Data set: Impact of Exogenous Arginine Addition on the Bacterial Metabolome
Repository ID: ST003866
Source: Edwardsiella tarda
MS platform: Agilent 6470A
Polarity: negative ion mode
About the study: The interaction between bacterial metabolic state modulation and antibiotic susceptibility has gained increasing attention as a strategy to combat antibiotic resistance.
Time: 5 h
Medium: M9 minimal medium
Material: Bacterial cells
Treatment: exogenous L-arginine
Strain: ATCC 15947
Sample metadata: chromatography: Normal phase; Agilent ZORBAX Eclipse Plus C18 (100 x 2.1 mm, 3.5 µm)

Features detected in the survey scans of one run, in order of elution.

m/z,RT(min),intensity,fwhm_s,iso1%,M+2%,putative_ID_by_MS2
395.780,0.20,4.2e6,7,-,-,
250.858,0.26,4.5e6,8,-,-,
179.935,0.26,3.5e6,10,-,-,
187.024,0.35,3.3e6,17,-,-,C7H7O6-
112.015,0.37,3.6e6,17,-,-,
142.026,0.38,6.5e6,16,-,-,
116.010,0.38,4.3e6,16,-,-,
114.018,0.44,5.6e6,30,5,-,
112.987,0.44,5.4e6,16,-,-,
128.034,0.44,4.3e6,30,-,-,
308.864,0.56,1.7e8,1,7,3,
408.788,0.56,8.5e7,1,11,10,
306.868,0.56,2.2e7,1,-,-,
406.793,0.56,1.5e7,1,40,-,
396.788,0.56,1.5e7,1,9,-,
307.866,0.56,7.8e6,1,-,-,
772.580,0.56,7.8e6,1,24,30,
628.719,0.56,5.5e6,1,22,36,
280.868,0.56,4.2e6,2,-,-,
137.961,0.56,3.7e6,1,-,-,
916.516,0.56,3.5e6,1,56,-,
336.859,0.56,2.8e8,2,10,7,
190.928,0.56,2.4e8,7,3,1,
554.719,0.56,1.3e8,1,18,20,
146.938,0.56,8.6e7,4,2,1,
482.789,0.56,8.4e7,1,15,18,
334.863,0.56,4.1e7,2,-,-,
335.862,0.56,3.6e7,2,-,-,
552.723,0.56,3.3e7,1,58,-,
307.856,0.56,2.7e7,5,-,-,
188.932,0.56,1.7e7,6,-,-,
480.793,0.56,1.6e7,1,-,-,
672.655,0.56,1.5e7,1,27,27,
481.791,0.56,1.5e7,1,-,-,
700.649,0.56,1.3e7,1,28,34,
103.919,0.56,1.2e7,4,-,-,
102.947,0.56,1.2e7,4,-,-,
476.775,0.56,1.2e7,4,13,14,
352.853,0.56,1.0e7,4,-,-,
424.783,0.56,1.0e7,2,10,-,
386.841,0.56,1.0e7,6,14,11,
498.783,0.56,9.8e6,2,17,13,
189.931,0.56,9.5e6,8,-,-,
558.714,0.56,9.3e6,1,19,21,
453.785,0.56,9.0e6,4,-,-,
622.706,0.56,8.3e6,2,23,27,
320.885,0.56,7.3e6,5,-,-,
918.511,0.56,7.3e6,1,39,38,
454.793,0.56,6.6e6,1,17,43,
340.853,0.56,6.6e6,3,11,17,
298.942,0.56,6.3e6,2,-,-,
466.815,0.56,6.2e6,2,14,60,
144.942,0.56,5.3e6,5,-,-,
486.785,0.56,4.8e6,2,19,24,
626.648,0.56,4.6e6,1,28,19,
670.660,0.56,4.5e6,1,-,-,
104.927,0.56,4.0e6,2,-,-,
698.654,0.56,3.9e6,1,-,-,
550.727,0.56,3.7e6,1,-,-,
671.657,0.56,3.6e6,1,-,-,
599.716,0.56,3.4e6,3,19,-,
340.835,0.57,9.0e6,6,12,5,
321.872,0.57,5.1e6,7,-,-,
123.945,0.57,1.1e7,12,-,-,
240.910,0.57,4.8e6,11,-,-,
298.834,0.58,4.7e6,9,-,-,
328.826,0.58,3.3e6,9,-,-,
404.845,0.60,4.5e6,9,-,-,
326.829,0.61,1.1e7,9,-,-,
180.899,0.65,1.3e7,22,-,-,
182.896,0.65,4.3e6,17,-,-,
136.909,0.65,4.2e6,20,-,-,
258.916,0.67,8.2e6,20,5,-,
231.931,0.68,8.9e6,44,-,-,
192.928,1.01,6.9e6,45,-,-,
309.856,1.09,3.5e6,33,-,-,
158.978,1.13,8.5e6,5,11,17,
174.955,1.14,4.6e7,5,4,1,
320.886,1.14,7.4e6,5,7,37,
304.914,1.14,5.1e6,4,6,12,
365.883,1.14,4.1e6,5,9,-,
164.926,1.14,3.8e6,6,-,-,
207.931,1.19,2.9e7,224,-,-,
112.984,1.23,3.7e7,6,2,1,
134.864,1.23,2.0e7,7,-,-,
132.867,1.23,1.9e7,8,-,-,
180.972,1.23,6.9e6,4,3,-,
136.862,1.23,6.8e6,7,-,-,
248.960,1.23,3.8e6,4,-,-,
173.925,1.24,5.9e6,10,-,-,
128.958,1.24,3.7e6,11,-,-,
225.897,1.25,1.2e7,26,-,-,
227.894,1.25,4.0e6,18,-,-,
214.048,1.30,9.5e6,5,6,-,C5H13NO6P-
197.902,1.30,5.7e6,19,-,-,
160.841,1.31,8.0e6,5,-,-,
162.838,1.31,7.4e6,5,3,35,
255.822,1.31,3.6e6,4,-,-,
257.819,1.31,3.5e6,4,-,-,
197.807,1.32,3.5e7,5,-,-,
195.811,1.32,2.9e7,5,-,-,
199.804,1.32,1.8e7,5,-,-,
201.801,1.32,3.8e6,5,-,-,
116.927,1.34,5.6e7,42,-,-,
157.862,1.34,5.1e6,10,-,-,
205.839,1.35,2.8e7,7,-,-,
207.836,1.35,2.7e7,7,-,-,
209.833,1.35,9.3e6,7,-,-,
215.868,1.36,1.2e7,16,2,64,
224.803,1.40,3.6e6,6,-,-,
126.904,1.41,6.3e6,7,-,-,
215.904,1.41,3.4e6,4,-,-,
203.936,1.47,6.7e6,3,-,-,
142.995,1.47,5.4e6,5,-,-,
174.933,1.47,4.7e6,4,-,-,
219.931,1.48,1.3e7,4,3,-,
235.926,1.50,4.1e7,187,-,-,
116.927,1.54,6.7e7,11,-,-,
117.927,1.58,8.2e6,216,8,-,
116.927,1.60,6.7e7,5,0,3,
114.933,1.60,3.7e6,199,-,-,
134.893,1.61,3.8e6,31,-,-,
115.920,1.63,1.3e7,211,-,-,
144.922,1.63,6.1e6,209,-,-,
173.925,1.63,6.1e6,15,-,-,
261.851,1.70,3.9e6,132,-,-,
116.927,1.71,6.3e7,13,-,-,
239.902,1.71,3.5e6,240,-,-,
112.985,1.75,2.6e8,3,-,-,
112.985,1.78,3.7e8,4,2,-,
248.960,1.78,6.6e6,5,4,-,
226.978,1.78,4.0e6,5,4,-,
112.963,1.81,4.8e6,4,-,-,
112.985,1.84,2.8e8,9,-,-,
285.908,1.85,4.6e6,239,-,-,
197.807,1.90,3.9e6,23,-,-,
112.985,1.97,9.8e7,7,-,-,
116.928,2.00,5.3e7,2,-,-,
116.927,2.02,5.6e7,13,-,-,
116.927,2.07,5.6e7,5,-,-,
112.985,2.10,6.3e7,6,-,-,
116.927,2.15,5.4e7,4,0,-,
112.985,2.19,4.6e7,4,-,-,
128.034,2.20,3.8e6,8,6,-,C5H6NO3-
116.927,2.23,5.4e7,9,-,-,
112.985,2.24,4.0e7,1,-,-,
116.927,2.35,5.2e7,12,-,-,
116.927,2.54,4.9e7,10,-,-,
116.927,2.69,4.6e7,6,-,-,
116.927,2.79,4.6e7,7,-,-,
116.927,2.86,4.5e7,4,-,-,
116.927,2.94,4.5e7,5,-,-,
116.928,2.98,4.3e7,2,-,-,
116.927,3.01,4.3e7,6,-,-,
116.927,3.07,4.3e7,7,-,-,
116.927,3.23,4.2e7,7,-,-,
116.927,3.27,4.1e7,1,0,-,
116.927,3.31,4.1e7,4,-,-,
116.927,3.39,4.1e7,7,-,-,
116.927,3.46,4.0e7,11,0,-,
116.928,3.63,3.7e7,1,0,-,
116.927,3.75,3.9e7,6,-,-,
116.927,3.95,3.8e7,6,-,-,
116.927,4.01,3.7e7,16,-,-,
105.018,4.10,3.6e6,111,-,-,
116.927,4.41,3.5e7,5,0,-,
116.928,4.46,3.5e7,1,-,-,
116.927,4.47,3.4e7,5,-,-,
116.927,4.54,3.4e7,23,-,-,
127.014,4.73,4.9e6,306,-,-,
513.593,4.87,8.3e6,6,45,-,
948.766,4.88,4.3e6,5,76,-,
999.307,4.89,4.9e6,5,83,-,
756.229,4.90,3.8e7,5,62,-,
837.254,4.90,1.5e7,5,72,-,
918.280,4.90,8.5e6,4,77,-,
867.739,4.90,5.7e6,6,72,-,
786.712,4.90,3.4e6,5,61,-,
675.200,4.91,2.3e7,4,58,-,
619.237,4.92,5.0e6,9,34,8,
594.172,4.92,4.1e6,4,48,-,
274.093,4.93,5.2e6,4,12,-,C11H16NO7-
523.169,4.95,2.1e7,4,25,5,C22H27N4O11-
1192.436,4.97,1.5e7,4,115,-,
730.245,5.00,1.5e7,4,34,-,
134.883,5.00,3.7e6,2,-,-,
134.939,5.01,5.0e6,2,-,-,
1213.446,5.02,1.8e8,5,109,-,
1224.430,5.02,2.3e7,5,121,-,
134.828,5.02,7.5e6,4,-,-,
1235.420,5.04,4.0e6,5,114,-,
179.034,5.07,7.6e6,8,11,-,
529.606,5.07,5.9e6,6,46,-,
920.376,5.08,4.9e6,4,45,14,
717.296,5.09,8.4e6,4,34,9,C29H45N6O15-
354.106,5.10,1.0e7,5,13,2,C13H16N5O7-
357.089,5.11,3.3e6,5,11,5,C11H22N2O7PS-
403.556,5.14,1.2e7,6,29,-,
728.154,5.17,1.2e7,5,28,9,C23H36N7O14P2S-
474.173,5.21,5.0e6,4,20,4,
